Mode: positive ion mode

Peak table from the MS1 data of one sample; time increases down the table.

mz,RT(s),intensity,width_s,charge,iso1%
547.301,484,3.2e1,7,-,-
637.255,484,1.7e1,5,-,-
139.998,484,1.2e1,4,-,-
112.962,485,2.0e1,5,-,-
111.524,486,1.1e1,5,-,-
184.987,487,1.6e1,4,-,-
169.982,487,1.3e1,8,-,-
110.021,487,2.8e1,27,-,-
100.511,488,2.6e1,26,-,-
143.963,488,1.7e1,9,-,-
111.519,488,1.3e1,4,-,-
114.972,489,1.3e1,9,-,-
186.963,489,4.7e1,18,-,-
557.177,489,1.1e1,5,-,-
114.078,490,1.1e1,3,-,-
241.892,490,1.8e1,7,-,-
142.975,490,1.6e1,5,-,-
149.026,490,1.3e1,6,-,-
155.004,491,3.8e1,9,-,-
258.893,491,1.1e1,2,-,-
169.979,492,1.3e1,4,-,-
115.969,493,1.8e1,3,-,-
185.990,494,1.6e1,18,-,-
235.178,494,1.2e1,5,-,-
182.990,494,2.7e1,9,-,-
114.975,495,1.2e1,8,-,-
143.966,497,2.1e1,5,-,-
110.019,498,2.8e1,3,-,-
169.983,498,1.4e1,7,-,-
201.019,498,2.8e1,4,-,-
228.204,500,4.1e1,8,-,-
111.984,501,1.9e1,22,-,-
201.013,503,3.4e1,13,-,-
171.996,503,1.2e1,5,-,-
182.986,504,2.4e1,5,-,-
223.067,505,1.8e1,3,-,-
139.993,505,2.0e1,6,-,-
112.960,506,1.6e1,5,-,-
228.203,507,1.3e1,4,-,-
503.263,507,1.6e1,5,-,-
145.961,507,1.2e1,3,-,-
100.510,508,2.7e1,10,-,-
155.004,509,3.7e1,5,-,-
114.083,509,1.1e1,2,-,-
503.254,510,1.8e1,4,-,-
111.522,510,1.7e1,7,-,-
111.982,511,2.3e1,7,-,-
112.962,511,1.6e1,4,-,-
102.092,511,1.5e1,3,-,-
241.896,512,2.1e1,7,-,-
114.077,512,1.2e1,4,-,-
142.970,512,1.5e1,3,-,-
169.981,512,1.5e1,8,-,-
111.522,513,1.0e1,2,-,-
547.300,513,1.3e1,7,-,-
113.062,515,2.8e1,5,-,-
100.013,515,1.4e1,3,-,-
113.015,516,1.4e1,6,-,-
186.962,516,4.4e1,17,-,-
100.512,517,2.4e1,14,-,-
111.519,517,1.6e1,4,-,-
115.970,518,2.1e1,8,-,-
185.989,519,1.1e1,4,-,-
241.890,520,2.2e1,8,-,-
171.999,520,1.4e1,6,-,-
111.987,521,2.6e1,8,-,-
100.510,521,2.3e1,3,-,-
387.193,521,1.3e1,4,-,-
102.095,521,2.1e1,6,-,-
115.967,522,2.0e1,2,-,-
112.521,522,1.4e1,5,-,-
518.323,523,1.3e1,6,-,-
112.961,523,1.8e1,4,-,-
156.979,524,1.4e1,3,-,-
128.956,524,6.0e1,49,-,-
201.015,524,2.2e1,4,-,-
111.983,525,2.1e1,6,-,-
117.961,525,1.3e1,10,-,-
186.966,526,4.6e1,7,-,-
265.111,526,3.0e1,5,-,-
303.896,526,1.1e1,6,-,-
102.091,527,1.7e1,6,-,-
184.984,527,1.7e1,11,-,-
182.988,527,3.5e1,8,-,-
476.292,527,2.3e1,5,-,-
334.246,527,1.7e1,5,-,-
186.961,528,4.5e1,13,-,-
275.212,528,3.5e1,4,-,-
102.096,528,1.8e1,5,-,-
111.523,528,1.7e1,4,-,-
113.022,528,1.1e1,4,-,-
518.325,529,2.2e1,5,-,-
536.349,530,4.1e1,4,-,-
114.073,530,1.1e1,6,-,-
518.336,530,1.9e1,5,-,-
111.986,531,3.0e1,6,-,-
184.994,531,1.2e1,4,-,-
112.019,533,5.5e1,59,-,-
115.970,533,2.5e1,11,-,-
201.012,533,2.5e1,4,-,-
185.989,533,1.8e1,9,-,-
143.961,533,1.8e1,3,-,-
114.973,533,1.1e1,5,-,-
182.992,534,2.7e1,8,-,-
155.002,537,4.6e1,28,-,-
171.999,537,1.3e1,6,-,-
303.895,538,1.1e1,4,-,-
111.981,539,1.7e1,4,-,-
334.245,539,1.7e1,5,-,-
186.963,539,3.9e1,4,-,-
143.964,540,1.7e1,6,-,-
323.046,540,1.2e1,4,-,-
182.988,540,3.9e1,6,-,-
147.071,540,2.0e1,4,-,-
487.115,541,2.8e1,11,-,-
366.046,541,2.8e1,5,-,-
826.280,541,1.8e1,4,1,79
790.393,541,6.1e1,16,-,-
130.971,541,5.1e1,26,-,-
488.278,541,3.2e1,6,-,-
102.094,541,2.6e1,20,-,-
119.054,541,1.1e1,4,-,-
795.332,542,2.4e1,8,-,-
142.971,542,1.2e1,5,-,-
149.027,542,1.1e1,3,-,-
796.358,543,1.6e1,4,-,-
268.131,543,1.3e1,4,-,-
433.257,544,4.3e1,8,-,-
467.240,544,3.5e1,5,-,-
158.008,544,1.8e1,4,-,-
405.231,545,3.8e1,3,-,-
115.969,545,2.0e1,5,-,-
142.962,545,1.0e1,9,-,-
241.895,545,2.5e1,4,-,-
163.078,545,1.0e1,4,-,-
201.015,546,2.6e1,6,-,-
169.990,546,1.2e1,6,-,-
114.079,546,1.0e1,5,-,-
155.002,547,3.8e1,8,-,-
366.049,547,2.5e1,5,-,-
410.170,547,2.4e1,8,-,-
425.142,547,1.9e1,6,-,-
405.221,548,3.5e1,3,-,-
112.018,548,5.3e1,13,-,-
128.956,548,4.9e1,19,-,-
100.012,548,1.2e1,5,-,-
475.258,549,3.5e1,7,-,-
106.080,549,1.2e1,6,-,-
111.525,549,1.2e1,4,-,-
241.889,549,2.4e1,6,-,-
111.988,549,2.1e1,11,-,-
827.270,549,1.2e1,3,-,-
187.121,551,1.7e1,5,-,-
419.232,551,4.7e1,7,-,-
281.106,551,3.8e1,16,-,-
147.071,551,1.9e1,8,-,-
791.392,552,2.9e1,7,-,-
113.014,552,1.3e1,4,-,-
488.274,552,3.1e1,5,-,-
106.073,552,1.3e1,6,-,-
117.962,553,1.1e1,6,-,-
467.239,553,4.4e1,4,1,19
369.177,553,3.4e1,4,-,-
201.014,553,2.5e1,5,-,-
489.111,553,1.7e1,5,-,-
406.209,553,1.0e1,4,-,-
405.220,554,4.1e1,3,-,-
487.115,554,3.0e1,5,-,-
410.175,554,2.7e1,5,-,-
795.342,554,2.4e1,4,-,-
288.301,555,2.5e1,6,-,-
143.968,555,1.9e1,4,-,-
186.963,556,4.6e1,3,-,-
111.986,557,2.6e1,7,-,-
126.964,557,1.1e1,3,-,-
117.967,558,1.2e1,4,-,-
156.979,558,1.4e1,6,-,-
115.967,559,2.1e1,9,-,-
182.984,559,3.2e1,10,-,-
155.003,560,4.0e1,9,-,-
201.011,560,2.2e1,5,-,-
241.891,560,2.3e1,6,-,-
105.037,560,1.4e1,5,-,-
187.114,560,1.3e1,6,-,-
111.521,562,1.9e1,16,-,-
140.997,563,1.3e1,6,-,-
110.020,564,3.5e1,75,-,-
169.987,564,1.4e1,2,-,-
130.970,566,4.8e1,12,-,-
155.001,566,3.6e1,8,-,-
139.992,566,2.8e1,4,-,-
186.962,566,4.0e1,10,-,-
111.986,566,2.6e1,4,-,-
143.965,567,2.5e1,10,-,-
102.096,567,2.3e1,5,-,-
112.519,568,1.5e1,14,-,-
184.990,569,1.8e1,5,-,-
303.898,570,1.2e1,8,-,-
114.972,570,1.1e1,12,-,-
139.993,571,2.6e1,3,-,-
